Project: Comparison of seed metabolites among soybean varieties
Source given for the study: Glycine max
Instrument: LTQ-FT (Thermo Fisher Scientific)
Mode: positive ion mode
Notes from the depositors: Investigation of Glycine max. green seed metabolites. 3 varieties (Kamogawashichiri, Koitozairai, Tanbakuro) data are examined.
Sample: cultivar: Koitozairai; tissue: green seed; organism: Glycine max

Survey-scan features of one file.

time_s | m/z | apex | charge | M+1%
2531 | 626.279 | 1.2e3 | - | -
2531 | 686.453 | 9.5e2 | - | -
2533 | 520.359 | 5.9e3 | - | -
2533 | 540.947 | 3.8e3 | - | -
2533 | 260.166 | 3.6e3 | - | -
2533 | 817.514 | 1.8e3 | - | -
2533 | 520.387 | 1.1e3 | - | -
2535 | 710.484 | 4.0e3 | - | -
2535 | 521.363 | 3.5e3 | - | -
2535 | 1123.554 | 1.5e3 | - | -
2535 | 117.589 | 9.6e2 | - | -
2535 | 559.342 | 8.9e2 | - | -
2538 | 260.167 | 3.3e3 | - | -
2538 | 260.172 | 1.8e3 | - | -
2538 | 520.296 | 1.3e3 | - | -
2538 | 1132.656 | 1.1e3 | - | -
2540 | 520.369 | 2.5e3 | - | -
2540 | 260.170 | 2.0e3 | - | -
2540 | 1123.735 | 1.6e3 | - | -
2540 | 520.378 | 1.6e3 | - | -
2540 | 1123.821 | 1.5e3 | - | -
2542 | 378.016 | 2.6e3 | - | -
2542 | 756.573 | 8.5e2 | - | -
2545 | 236.184 | 3.1e3 | - | -
2545 | 609.243 | 1.1e3 | - | -
2545 | 780.514 | 9.8e2 | - | -
2547 | 1123.594 | 1.4e3 | 1 | 75
2547 | 1120.696 | 1.2e3 | - | -
2547 | 540.620 | 9.8e2 | - | -
2547 | 1124.742 | 9.5e2 | - | -
2549 | 1123.508 | 1.6e3 | 1 | 70
2549 | 1132.568 | 9.2e2 | - | -
2552 | 377.041 | 2.5e3 | - | -
2552 | 376.019 | 2.1e3 | - | -
2552 | 379.030 | 1.0e3 | - | -
2554 | 1494.514 | 1.9e3 | - | -
2554 | 704.523 | 1.6e3 | - | -
2554 | 685.514 | 1.1e3 | - | -
2554 | 811.374 | 9.6e2 | - | -
2557 | 378.015 | 2.2e3 | - | -
2557 | 249.206 | 1.5e3 | - | -
2557 | 763.532 | 1.4e3 | - | -
2557 | 745.466 | 1.0e3 | - | -
2557 | 736.515 | 9.5e2 | - | -
2560 | 1119.638 | 1.5e3 | - | -
2560 | 1147.759 | 1.2e3 | - | -
2560 | 235.186 | 1.1e3 | - | -
2560 | 1140.745 | 8.4e2 | - | -
2560 | 376.053 | 8.2e2 | - | -
2562 | 1123.709 | 3.4e3 | - | -
2562 | 1139.700 | 2.2e3 | - | -
2562 | 1101.821 | 1.5e3 | - | -
2562 | 1119.556 | 1.1e3 | - | -
2562 | 810.394 | 1.1e3 | - | -
2562 | 686.521 | 1.0e3 | - | -
2562 | 695.464 | 9.3e2 | - | -
2565 | 745.486 | 1.5e3 | - | -
2565 | 613.470 | 1.3e3 | - | -
2565 | 685.434 | 9.0e2 | - | -
2570 | 382.029 | 1.6e3 | - | -
2570 | 810.896 | 1.0e3 | - | -
2570 | 686.450 | 9.1e2 | - | -
2573 | 1123.761 | 1.5e3 | - | -
2573 | 236.180 | 1.0e3 | - | -
2576 | 737.495 | 3.6e3 | - | -
2576 | 551.854 | 1.7e3 | - | -
2576 | 609.267 | 1.7e3 | - | -
2576 | 1139.567 | 1.1e3 | 1 | 91
2576 | 266.232 | 9.5e2 | - | -
2581 | 308.001 | 1.3e3 | - | -
2581 | 1119.865 | 9.1e2 | - | -
2583 | 376.019 | 2.3e3 | - | -
2583 | 609.268 | 1.9e3 | - | -
2583 | 712.500 | 1.5e3 | - | -
2583 | 1124.597 | 8.7e2 | - | -
2583 | 811.376 | 8.4e2 | - | -
2585 | 1132.708 | 2.7e3 | - | -
2585 | 1120.755 | 2.3e3 | - | -
2585 | 1133.834 | 1.0e3 | - | -
2588 | 956.622 | 3.6e3 | 1 | 35
2588 | 1101.642 | 1.9e3 | - | -
2588 | 391.287 | 1.2e3 | - | -
2592 | 711.464 | 9.1e2 | - | -
2595 | 378.039 | 3.2e3 | - | -
2595 | 306.739 | 2.5e3 | 2 | 39
2595 | 780.512 | 1.8e3 | - | -
2595 | 236.185 | 1.5e3 | - | -
2595 | 309.998 | 1.3e3 | - | -
2597 | 955.641 | 2.4e3 | - | -
2597 | 1133.709 | 1.8e3 | - | -
2597 | 757.555 | 1.3e3 | - | -
2597 | 1124.557 | 9.1e2 | - | -
2600 | 955.558 | 2.1e3 | - | -
2600 | 686.452 | 1.5e3 | - | -
2600 | 613.422 | 1.3e3 | - | -
2600 | 654.543 | 1.0e3 | - | -
2600 | 377.033 | 1.0e3 | - | -
2600 | 775.439 | 1.0e3 | - | -
2600 | 376.010 | 9.1e2 | - | -
2600 | 380.012 | 9.1e2 | - | -
